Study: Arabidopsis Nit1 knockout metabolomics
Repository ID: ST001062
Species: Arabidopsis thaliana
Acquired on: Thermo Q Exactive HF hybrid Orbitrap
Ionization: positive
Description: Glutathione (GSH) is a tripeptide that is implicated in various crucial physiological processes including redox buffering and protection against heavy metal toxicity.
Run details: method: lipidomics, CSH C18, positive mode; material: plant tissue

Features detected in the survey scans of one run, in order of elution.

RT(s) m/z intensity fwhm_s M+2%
251 686.4756 2.2e6 3 -
251 670.4703 1.2e6 2 -
251 242.1209 6.0e5 11 -
251 551.4253 4.9e5 2 -
251 228.1051 4.3e5 10 -
251 810.5387 1.5e6 3 -
251 788.4785 7.6e5 2 -
252 788.5448 1.2e6 3 -
252 599.5044 1.2e6 3 -
252 836.6279 9.1e5 3 -
252 447.3473 6.2e5 7 -
252 435.3602 5.0e5 2 -
252 424.7940 5.0e5 2 -
252 191.8839 3.4e6 2 -
252 749.5194 3.3e6 2 15
252 308.2950 9.0e5 2 -
252 340.3576 7.5e5 2 -
252 934.5692 5.8e5 2 -
252 192.1399 5.1e5 2 -
252 192.8722 4.8e5 2 -
253 191.6389 4.7e6 2 -
253 337.2739 4.2e6 2 -
253 793.5592 3.6e6 3 -
253 307.2270 3.4e6 2 -
253 547.4722 2.4e6 3 -
253 191.8895 2.3e6 2 -
253 787.4766 1.3e6 3 -
253 731.5109 1.2e6 2 -
253 146.8640 9.5e5 2 -
253 233.1902 9.0e5 1 -
253 808.5573 8.0e5 2 -
253 604.4926 8.0e5 2 -
253 146.8676 6.4e5 2 -
253 736.5139 1.8e6 3 -
253 719.4872 6.3e5 2 -
254 124.9999 8.3e5 3 -
254 257.2113 3.4e6 3 -
254 184.0735 3.2e6 3 -
254 439.3786 2.5e6 3 -
254 735.5710 1.0e6 5 -
254 195.8877 4.9e5 2 -
255 780.9462 2.5e6 2 -
256 686.4769 3.1e6 3 -
256 961.5887 2.7e6 3 -
256 239.1608 8.8e5 2 -
256 597.4854 1.8e6 4 -
256 239.1534 1.2e6 2 -
256 239.4046 6.5e5 2 -
257 429.3729 3.6e6 3 -
257 739.5107 2.5e6 2 -
257 714.4996 1.2e6 3 -
257 549.4878 9.9e5 3 -
257 451.3577 4.5e6 2 -
257 819.5721 3.0e6 6 -
257 757.5236 2.2e6 4 -
257 497.3110 1.4e6 2 -
257 503.3740 1.1e6 2 -
258 153.3717 1.7e6 3 -
258 261.2216 1.6e6 2 -
258 353.2690 6.3e5 2 -
258 543.4060 6.3e5 2 -
258 780.7297 5.1e5 2 -
258 153.3678 2.3e6 3 -
258 333.2428 2.3e6 3 -
258 862.6416 1.9e6 4 -
258 792.1560 1.8e6 2 -
258 304.2129 1.3e6 4 -
258 153.6188 9.7e5 3 -
258 153.6223 7.1e5 2 -
258 630.5093 1.8e6 4 -
258 758.5273 1.5e6 4 -
258 417.3157 1.1e6 3 -
259 143.3693 1.8e6 3 -
259 143.3728 1.3e6 3 -
259 232.1198 1.1e6 4 -
259 143.6204 7.0e5 3 -
260 850.5972 4.7e6 3 -
260 190.6287 1.9e6 3 -
260 190.6341 1.2e6 2 -
260 190.8796 8.9e5 2 -
260 311.2587 8.1e5 2 -
260 425.8018 3.7e6 2 -
260 186.3725 5.1e5 2 -
260 767.4849 2.3e6 3 -
260 918.6143 1.4e6 3 -
260 160.0758 5.6e5 3 -
261 790.5636 2.0e6 3 -
261 556.4578 1.7e6 3 -
261 143.8732 8.2e5 2 -
261 213.1364 7.1e5 2 -
261 143.8767 7.0e5 3 -
261 213.1424 4.6e5 3 -
262 857.5168 1.3e6 3 -
262 686.4765 8.2e5 4 -
262 710.4769 7.6e5 3 -
262 569.4360 7.5e5 2 -
262 695.4659 5.9e5 2 -
262 201.6392 5.9e5 2 -
262 416.3893 5.5e5 2 -
262 192.1353 4.4e5 2 -
262 184.6236 3.0e6 2 -
262 184.6289 2.0e6 2 -
262 597.4886 1.9e6 3 -
262 774.5649 1.8e6 2 -
262 184.8796 9.1e5 2 -
262 862.5714 6.4e5 4 -
262 641.5148 3.7e6 3 13
262 184.8744 1.3e6 2 -
263 816.5172 3.5e6 3 15
263 752.5230 3.1e6 4 -
263 549.4886 8.4e5 3 -
263 925.5332 7.7e5 5 -
263 447.3477 5.7e5 6 -
264 716.5686 3.3e6 4 13
264 341.3056 1.9e6 3 -
264 760.4871 1.7e6 2 -
264 445.3683 5.2e5 8 -
264 944.6319 1.5e6 3 15
264 427.3787 8.3e5 3 -
264 702.5053 8.4e5 5 -
264 350.2547 7.0e5 13 -
264 702.5513 5.8e5 3 -
264 182.6315 5.6e5 3 -
265 785.5186 2.7e6 3 -
265 935.5717 2.5e6 3 20
265 905.5801 2.3e6 3 -
265 438.5038 2.2e6 3 -
265 930.6165 2.0e6 3 17
265 411.7861 2.0e6 3 -
265 601.5191 1.5e6 5 7
265 878.5764 1.5e6 4 14
265 949.5873 1.3e6 3 31
265 771.5019 1.2e6 4 -
265 906.6194 9.7e5 3 -
265 601.4844 8.1e5 2 -
265 861.5503 6.6e5 4 -
265 159.0113 6.3e5 15 -
265 903.5646 4.6e5 9 -
265 199.1888 1.8e6 16 -
265 324.2174 1.6e6 10 -
265 911.5721 1.6e6 4 -
265 214.0803 1.4e6 9 -
265 187.0578 5.2e5 10 -
266 141.0006 4.0e6 18 -
266 214.0779 1.5e6 15 -
266 236.0742 8.0e5 12 -
266 219.0478 7.0e5 12 -
266 728.5247 7.0e5 4 -
266 214.0743 5.2e5 8 -
266 247.1669 5.1e5 11 -
266 216.0952 1.0e6 12 -
267 761.5177 4.3e6 4 -
267 599.5040 3.1e6 5 -
267 719.4637 3.0e6 4 8
267 697.4817 2.5e6 5 11
267 236.1679 2.1e6 13 -
267 671.4658 2.0e6 4 9
267 693.4478 1.6e6 4 -
267 770.5801 1.5e6 2 15
267 301.1411 1.2e6 6 -
267 759.5032 1.1e6 2 -
267 788.5463 9.3e5 4 -
267 782.4981 7.0e5 3 -
267 209.0811 6.3e5 2 -
267 769.4895 5.9e5 4 -
267 436.3428 5.6e5 5 -
267 258.0980 5.5e5 13 -
267 191.0706 5.2e5 3 -
267 545.4570 5.2e5 3 -
267 921.5028 5.1e5 2 -
267 478.3900 5.1e5 8 -
267 614.4098 4.6e5 4 -
267 851.5988 4.6e5 2 -
267 961.5874 4.5e5 4 -
267 923.6005 2.6e6 3 19
267 563.4682 2.0e6 3 10
267 561.4881 1.5e6 3 -
267 131.1626 1.2e6 15 -
267 928.5559 1.2e6 3 -
267 156.1133 7.8e5 13 -
267 285.2429 4.7e5 2 -
267 916.6076 4.5e5 3 -
268 767.5081 5.0e5 2 -
268 762.5545 4.0e6 3 -
268 160.0759 2.3e6 3 -
268 750.5307 1.4e6 3 -
268 300.1450 1.1e6 11 -
269 531.4086 1.5e6 2 -
269 159.0305 8.9e5 13 -
269 200.0740 7.9e5 11 -
269 395.3314 1.4e6 3 -
269 366.2643 9.1e5 13 -
269 242.1209 5.8e5 13 -
269 612.5360 4.4e5 5 -
269 872.6028 2.5e6 3 14
269 726.5078 2.2e6 4 -
269 816.6508 5.1e5 6 -
269 607.4344 5.0e5 2 -
269 228.1052 4.8e5 10 -
270 630.5110 6.8e5 2 -
270 906.6174 1.3e6 3 22
270 970.6484 8.3e5 3 27
270 698.4975 6.7e5 2 -
270 281.1653 6.3e5 12 -
270 543.4927 5.7e5 3 -
270 160.0230 5.6e5 11 -
270 585.4522 5.4e5 3 -
270 191.1326 5.2e5 3 -
271 424.7940 1.8e6 3 -
271 786.5037 1.2e6 4 -
271 881.5231 1.1e6 3 -
271 812.5816 1.1e6 4 10
271 591.4987 7.7e5 3 -
271 143.8733 5.5e5 3 -
271 397.3471 2.2e6 3 -
271 444.4205 9.9e5 3 -
272 214.1021 1.2e6 14 -
272 429.3733 1.0e6 4 -
272 409.3832 5.3e5 2 -
272 784.5565 2.5e6 3 11
272 417.3369 6.8e5 3 -
272 806.5777 5.7e5 3 -
272 909.5008 5.2e5 2 -
272 233.1124 5.1e5 3 -
272 406.7940 4.6e5 3 -
273 601.5197 4.0e6 3 -
273 878.5772 3.2e6 3 15
273 796.5959 2.8e6 2 -
273 861.5504 1.6e6 3 -
273 734.5804 7.1e5 3 -
273 701.4952 7.0e5 3 -
273 774.5629 5.2e5 3 -
273 747.6050 4.8e5 3 -
273 563.4678 2.7e6 3 -
273 718.5394 1.1e6 2 -
273 403.7706 7.6e5 3 -
273 806.5336 6.6e5 5 -
273 789.4866 5.8e5 2 -
273 307.2271 4.9e5 2 -
273 337.2740 3.7e6 3 -
273 309.2426 2.8e6 2 -
273 192.1371 1.8e6 3 -
273 192.1426 1.1e6 3 -
273 751.5364 9.6e5 2 -
273 192.3933 5.3e5 3 -
274 571.4723 3.6e6 3 -
274 192.3880 9.1e5 3 -
275 311.2585 1.1e6 4 -
275 184.0736 4.1e6 4 -
275 304.2086 1.7e6 2 -
275 141.0005 3.3e6 2 -
275 124.9999 7.1e5 5 -
276 233.4047 1.3e6 3 -
277 573.4882 3.4e6 3 -
277 233.1536 2.5e6 3 -
277 233.1607 1.5e6 4 -
277 804.5528 4.3e6 4 -
277 937.5868 4.2e6 2 -
277 786.5300 3.9e6 2 -
277 850.2541 1.9e6 2 -
277 782.9686 1.8e6 4 -
277 589.5192 1.0e6 2 -
277 233.4112 8.2e5 3 -
277 261.2215 5.6e5 4 -
278 304.2130 2.0e6 2 -
278 782.1668 8.6e5 2 -
279 826.5949 3.2e6 2 -
279 806.5321 2.6e6 2 22
279 963.6037 1.8e6 2 -
279 413.8016 1.5e6 3 -
279 891.5636 1.2e6 3 -
279 339.2900 1.2e6 2 -
279 750.5651 1.1e6 3 -
279 726.5068 6.9e5 2 -
279 773.5207 6.7e5 2 -
279 570.5101 4.7e6 3 -
280 198.6469 3.7e6 3 -
280 198.8917 2.8e6 3 -
280 198.8976 1.9e6 3 -
280 795.4948 1.9e6 3 -
280 137.3694 1.4e6 3 -
280 777.5538 2.4e6 3 -
280 184.6290 9.5e5 3 -
280 137.3727 8.4e5 3 -
280 153.8719 7.8e5 3 -
280 184.6337 5.6e5 3 -
280 137.6205 4.6e5 2 -
281 864.6569 5.3e5 3 -
281 822.6110 4.2e6 4 -
281 242.1210 5.8e5 2 -
282 821.5896 2.0e6 2 -
282 743.4852 1.8e6 3 -
282 186.1352 8.7e5 3 -
282 815.5067 8.7e5 3 -
282 790.5604 7.7e5 3 -
282 179.1386 7.6e5 3 -
282 186.1405 6.0e5 2 -
282 179.1434 5.2e5 3 -
282 209.0810 4.9e5 4 -
282 695.6127 4.6e5 1 -
282 919.5594 8.6e5 3 -
282 324.2172 8.1e5 3 -
282 697.4814 5.8e5 4 -
282 452.5196 5.2e5 2 -
283 191.0705 5.1e5 3 -
283 573.4880 4.6e6 3 -
283 178.6287 3.3e6 3 -
283 736.4907 2.7e6 2 -
283 769.5005 2.1e6 2 -
283 178.8743 2.1e6 3 -
283 792.5682 1.6e6 2 -
283 864.6200 1.6e6 3 -
283 150.0269 1.6e6 5 -
283 780.5549 1.3e6 3 -
283 178.8794 1.3e6 3 -
283 920.6315 1.2e6 2 -
283 191.1327 9.6e5 3 -
283 143.8733 9.1e5 3 -
283 681.4733 7.3e5 2 -
283 202.1429 6.2e5 3 -
283 404.7785 6.0e5 2 -
283 191.1380 5.7e5 3 -
283 874.6399 5.6e5 2 -
283 247.1668 5.5e5 3 -
283 143.8767 5.3e5 3 -
283 801.6116 4.7e5 2 -
284 179.1253 4.6e5 3 -
284 728.5238 4.5e6 3 14
284 750.5278 5.5e5 3 -
285 185.1275 3.4e6 4 -
285 185.1328 2.2e6 4 -
285 599.5037 1.8e6 4 -
285 185.3782 1.6e6 4 -
285 718.5165 1.2e6 2 -
285 185.3836 1.0e6 3 -
285 754.5390 2.1e6 4 -
285 706.5389 1.6e6 4 -
287 989.6188 2.8e6 3 23
287 569.4364 2.8e6 3 -
287 854.5762 1.8e6 4 -
287 578.5221 1.6e6 4 -
287 837.5502 1.1e6 4 -
287 704.5231 1.0e6 3 -
287 860.6026 7.7e5 2 -
287 762.5048 3.7e6 3 -
287 641.5152 2.4e6 2 27
287 923.5167 1.7e6 3 41
287 799.5342 1.3e6 4 24
287 937.5878 9.5e5 3 -
287 932.6328 9.3e5 2 -
287 478.3900 8.5e5 4 -
287 841.5241 7.1e5 1 -
287 461.3632 6.5e5 2 -
287 281.1653 5.5e5 12 -
287 761.5181 5.3e5 4 -
287 882.6161 5.1e5 2 -
287 905.5704 4.6e5 2 -
287 760.5948 1.9e6 3 -
287 144.1749 4.8e5 9 -
287 396.3714 4.5e5 3 -
288 903.5643 2.0e6 3 -
288 436.3429 5.1e5 4 -
289 909.5394 2.3e6 2 31
289 236.1680 1.8e6 13 -
289 324.2174 1.7e6 10 -
289 695.4639 1.6e6 3 -
289 773.5185 1.5e6 2 15
289 887.5706 1.4e6 3 15
289 673.4818 1.4e6 3 -
289 603.5357 1.2e6 2 -
289 366.2644 1.1e6 11 -
289 395.3678 1.0e6 3 -
289 784.5834 1.0e6 3 -
289 880.5925 9.3e5 2 -
289 713.4965 7.1e5 4 -
289 350.2547 6.7e5 12 -
289 603.5002 6.0e5 3 -
289 824.5803 5.0e5 3 -
289 710.4778 4.8e5 3 -
289 892.6082 4.7e5 3 -
289 160.0759 4.4e5 4 -
289 601.5199 4.3e5 3 -
289 797.5189 4.2e5 2 -
289 700.5737 4.0e6 3 13
289 722.5556 1.7e6 3 -
289 864.5883 1.7e6 3 18
289 301.1411 1.2e6 8 -
290 905.5076 3.2e6 3 39
290 156.1134 8.5e5 11 -
290 724.4903 4.7e5 3 -
290 233.1125 5.3e5 12 -
290 187.0579 5.2e5 11 -
290 141.0006 4.2e6 21 -
290 214.1021 1.3e6 16 -
290 883.5385 1.0e6 4 -
290 159.0306 8.0e5 8 -
290 200.0740 7.4e5 13 -
291 723.5189 4.4e6 3 11
291 745.5006 3.9e6 3 -
291 749.5181 1.2e6 3 16
